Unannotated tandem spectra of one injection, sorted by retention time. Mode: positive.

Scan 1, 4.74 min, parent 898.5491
m/z,abundance
74.0970,100.0
185.1596,71.4
183.1627,67.2
147.1851,22.8
403.2902,18.4
219.8153,17.9
405.2873,17.2
184.1647,7.3
448.9229,6.9
414.0721,6.5
400.6837,6.3
241.0272,5.5
718.0884,5.4
150.8545,5.3
465.7133,5.1
523.5489,4.9
74.9479,4.8
527.9769,4.8
65.0524,4.5

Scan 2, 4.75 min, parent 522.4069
m/z,abundance
74.0970,100.0
280.1459,41.9
213.0660,12.1
308.1405,6.6
444.7176,5.2
212.0792,5.1
57.0706,4.7
404.3879,4.4
80.9214,4.3
84.1154,4.2
86.1128,4.0

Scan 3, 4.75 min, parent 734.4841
m/z,abundance
74.0971,100.0
185.1594,47.6
183.1624,47.1
147.1857,13.1
59.0498,7.0

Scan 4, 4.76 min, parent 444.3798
m/z,abundance
74.0971,100.0
86.0970,54.7
57.0706,14.1
212.2012,11.4
240.1959,10.3

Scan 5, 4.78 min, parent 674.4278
m/z,abundance
74.0971,100.0
183.1626,72.3
217.9290,24.5
185.1590,15.8
147.1854,11.1
303.3258,5.8

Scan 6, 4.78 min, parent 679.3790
m/z,abundance
132.0552,100.0
74.0971,60.2
183.1625,24.3
134.0522,19.6
205.1439,15.8
241.1214,13.3
96.0792,8.7
350.1875,8.6
221.1917,6.6
243.1190,5.6
352.1859,4.9
147.1861,4.2
207.1413,4.2

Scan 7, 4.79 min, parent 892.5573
m/z,abundance
183.1625,100.0
74.0971,70.4
401.2941,24.9
403.2912,17.5
147.1854,14.3
185.1595,13.5
292.2288,9.2

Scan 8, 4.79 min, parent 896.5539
m/z,abundance
74.0971,100.0
183.1624,83.8
185.1595,55.5
403.2922,25.3
147.1857,16.3
405.2886,10.9
294.2239,8.4
401.2941,6.8
221.7683,6.4
292.2282,5.1
184.1654,4.8

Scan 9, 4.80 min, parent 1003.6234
m/z,abundance
183.1625,100.0
74.0970,61.0
185.1594,27.8
401.2939,26.3
403.2906,21.0
147.1861,12.0
405.2871,7.2
590.9294,5.1
646.3815,5.1
510.8532,4.9
310.1349,4.6
151.9845,4.3
546.5143,4.3

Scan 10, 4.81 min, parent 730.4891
m/z,abundance
74.0971,100.0
183.1624,88.5
185.1594,16.9
147.1857,14.3
292.2280,4.1

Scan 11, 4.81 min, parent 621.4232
m/z,abundance
74.0971,100.0
183.1624,51.9
185.1593,11.8
147.1858,9.8

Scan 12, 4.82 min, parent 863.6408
m/z,abundance
74.0971,100.0
316.3213,56.2
183.1613,7.0
225.9992,5.9
527.2346,5.8
190.7799,5.5
106.0866,5.1
147.1864,4.6

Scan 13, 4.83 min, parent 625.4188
m/z,abundance
74.0971,100.0
185.1594,36.8
183.1623,28.2
147.1856,8.5

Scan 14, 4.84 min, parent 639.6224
m/z,abundance
324.3071,100.0
114.0724,36.3
57.0706,23.6
71.0862,18.9
639.6213,15.6
85.1018,15.4
298.3104,12.5
323.3110,5.1

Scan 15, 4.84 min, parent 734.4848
m/z,abundance
74.0971,100.0
185.1594,41.3
183.1625,39.4
147.1858,12.4

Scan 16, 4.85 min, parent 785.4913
m/z,abundance
74.0970,100.0
183.1625,84.9
185.1594,36.6
147.1854,16.5
403.2920,12.8
292.2274,8.5
686.6848,5.8
209.1287,5.6
86.8859,4.2

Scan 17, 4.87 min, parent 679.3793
m/z,abundance
132.0552,100.0
74.0971,64.0
183.1621,21.9
241.1211,16.2
205.1440,16.1
134.0522,15.0
243.1177,7.6
96.0786,7.5
352.1818,6.6
350.1867,5.5
303.3296,5.5
185.1593,5.3
147.1855,4.7

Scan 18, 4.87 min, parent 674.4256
m/z,abundance
74.0971,100.0
183.1625,70.7
218.0458,17.8
185.1587,13.3
147.1858,12.1
303.3266,5.8
292.2293,5.3
80.9481,4.6

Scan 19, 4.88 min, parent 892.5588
m/z,abundance
183.1624,100.0
74.0971,72.6
401.2931,25.0
403.2904,16.0
185.1597,14.1
147.1858,13.3
292.2292,9.2
303.3204,4.5

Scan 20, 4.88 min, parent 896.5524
m/z,abundance
183.1624,100.0
74.0970,88.2
185.1593,56.4
403.2918,23.6
147.1860,16.0
405.2917,13.6
401.2936,9.2
294.2251,6.9
292.2271,6.3
303.3413,5.0

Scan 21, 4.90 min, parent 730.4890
m/z,abundance
74.0971,100.0
183.1624,82.4
185.1594,15.7
147.1856,13.8

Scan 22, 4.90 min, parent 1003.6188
m/z,abundance
183.1625,100.0
74.0971,63.6
403.2899,39.1
217.7702,36.7
401.2949,25.9
185.1589,23.4
147.1855,13.7
303.3267,10.3
292.2270,8.7
405.2877,7.9
338.2345,6.3
375.6934,5.9
104.0215,5.7
773.6465,5.5
227.1100,5.3

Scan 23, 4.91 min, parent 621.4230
m/z,abundance
74.0970,100.0
183.1623,48.6
185.1593,12.3
147.1856,8.5

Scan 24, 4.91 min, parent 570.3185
m/z,abundance
132.0551,100.0
74.0971,82.6
134.0519,22.9
96.0788,13.9
59.0500,13.0
205.1436,9.9
183.1620,9.3
280.1438,8.1
303.3223,5.9
241.1203,5.0

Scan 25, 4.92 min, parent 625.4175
m/z,abundance
74.0970,100.0
185.1593,41.4
183.1622,28.8
147.1853,10.8

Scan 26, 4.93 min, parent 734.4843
m/z,abundance
74.0970,100.0
183.1623,51.2
185.1593,48.4
147.1857,14.3
294.2257,4.5

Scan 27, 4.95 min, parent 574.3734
m/z,abundance
74.0971,100.0
217.8480,17.1
134.0519,14.9
132.0554,7.3
57.0705,7.0
303.3265,4.7

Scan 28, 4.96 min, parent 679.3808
m/z,abundance
132.0552,100.0
74.0971,98.0
183.1624,23.2
241.1203,19.3
134.0521,18.1
205.1442,14.2
350.1853,9.8
96.0787,8.8
352.1831,8.3
243.1181,7.0
185.1590,6.5
303.3335,5.9
75.1004,4.3

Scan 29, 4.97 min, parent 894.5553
m/z,abundance
183.1624,100.0
74.0971,83.9
185.1591,31.7
403.2911,20.0
147.1860,17.5
401.2954,15.5
292.2278,7.5
294.2251,5.2
405.2850,4.8

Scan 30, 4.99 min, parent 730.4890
m/z,abundance
74.0971,100.0
183.1624,89.9
185.1593,18.8
147.1856,13.8

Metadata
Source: Bacillus subtilis
Sample: treatment: sulfadimethoxine
Data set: ChemProp2-Xenobiotic Metabolism
Accession: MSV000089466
